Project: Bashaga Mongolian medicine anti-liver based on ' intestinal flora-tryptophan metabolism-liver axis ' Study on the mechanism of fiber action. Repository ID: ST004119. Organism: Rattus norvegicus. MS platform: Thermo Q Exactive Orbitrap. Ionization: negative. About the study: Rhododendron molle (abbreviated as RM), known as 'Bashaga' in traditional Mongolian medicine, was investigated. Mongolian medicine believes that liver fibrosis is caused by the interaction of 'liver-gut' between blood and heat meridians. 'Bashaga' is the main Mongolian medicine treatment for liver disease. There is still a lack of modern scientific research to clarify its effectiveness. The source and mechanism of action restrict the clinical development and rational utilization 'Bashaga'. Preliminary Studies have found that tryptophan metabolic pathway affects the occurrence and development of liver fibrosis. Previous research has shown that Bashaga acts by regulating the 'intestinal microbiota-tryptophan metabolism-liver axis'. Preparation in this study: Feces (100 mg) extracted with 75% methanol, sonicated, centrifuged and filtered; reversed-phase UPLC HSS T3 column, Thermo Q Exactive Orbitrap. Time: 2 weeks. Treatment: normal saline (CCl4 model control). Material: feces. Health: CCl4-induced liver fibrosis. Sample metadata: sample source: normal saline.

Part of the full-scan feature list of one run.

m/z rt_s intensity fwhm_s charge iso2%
421.152 200 4.6e5 21 1 -
379.213 200 4.5e5 40 1 -
281.139 200 4.1e5 30 - -
529.338 200 3.9e5 17 1 -
301.166 203 7.6e6 9 - -
649.288 203 1.9e6 11 1 -
383.128 203 1.9e6 9 - -
371.128 203 1.4e6 9 - -
289.166 203 1.0e6 13 1 -
405.120 203 8.4e5 9 - -
381.192 203 7.9e5 11 - -
209.081 203 7.3e5 19 - -
375.109 203 7.1e5 11 - -
367.213 203 7.1e5 13 1 -
271.155 203 6.8e5 19 1 -
591.319 203 6.4e5 9 - -
385.093 203 6.2e5 11 - -
239.056 203 5.1e5 9 - -
485.222 203 4.0e5 11 - -
387.109 205 1.1e7 9 1 -
403.103 205 5.8e6 9 1 -
593.334 205 5.0e6 6 1 -
131.070 205 4.3e6 9 - -
116.927 205 3.2e6 13 - -
275.187 205 1.6e6 9 - -
225.113 205 1.6e6 17 - -
395.171 205 1.1e6 9 - -
283.155 205 9.5e5 13 1 -
287.150 205 8.5e5 21 1 -
153.018 205 6.2e5 9 - -
423.170 205 5.7e5 21 1 -
263.096 205 4.4e5 13 - -
471.243 205 4.4e5 11 - -
337.039 207 8.1e6 11 1 -
385.144 207 7.6e6 9 1 -
315.124 207 4.4e6 9 1 -
129.055 207 3.7e6 15 1 -
359.208 207 8.6e5 25 1 -
251.060 207 8.0e5 9 - -
412.104 207 5.9e5 9 - -
